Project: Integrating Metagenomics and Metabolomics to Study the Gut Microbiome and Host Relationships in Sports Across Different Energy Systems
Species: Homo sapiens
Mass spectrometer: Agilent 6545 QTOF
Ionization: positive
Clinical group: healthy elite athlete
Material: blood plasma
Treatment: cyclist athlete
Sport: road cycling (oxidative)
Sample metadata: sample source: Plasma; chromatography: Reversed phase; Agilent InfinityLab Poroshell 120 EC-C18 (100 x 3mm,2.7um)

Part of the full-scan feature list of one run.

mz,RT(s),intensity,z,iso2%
506.107,1063,1.9e3,-,-
876.571,1063,1.8e3,-,-
798.631,1064,5.5e3,-,-
823.540,1064,4.4e3,-,-
839.635,1064,4.3e3,-,-
755.607,1064,2.8e3,-,-
793.052,1064,2.5e3,-,-
147.066,1064,2.1e3,-,-
415.037,1064,7.3e3,1,35
799.604,1064,4.3e3,-,-
341.018,1064,2.9e3,-,-
283.049,1064,2.5e3,-,-
627.536,1064,2.5e3,-,-
706.587,1064,2.4e3,-,-
80.940,1064,2.1e3,-,-
850.610,1064,1.7e3,-,-
221.084,1064,1.7e3,-,-
635.490,1064,1.7e3,-,-
149.045,1065,6.9e3,-,-
799.668,1065,5.8e3,-,-
391.285,1065,4.0e3,-,-
121.029,1065,3.2e3,-,-
794.061,1065,2.1e3,-,-
860.618,1065,1.9e3,-,-
846.638,1065,1.6e3,-,-
820.582,1066,6.2e3,-,-
282.052,1066,4.2e3,-,-
774.651,1066,3.5e3,-,-
824.655,1066,2.9e3,-,-
754.619,1066,1.9e3,-,-
838.631,1067,8.1e3,-,-
505.106,1067,5.5e3,-,-
752.518,1067,3.0e3,-,-
829.686,1067,2.8e3,-,-
830.626,1067,1.8e3,-,-
773.652,1068,3.8e3,-,-
791.622,1068,3.4e3,-,-
850.561,1068,3.0e3,-,-
816.636,1068,2.9e3,-,-
753.573,1068,2.9e3,-,-
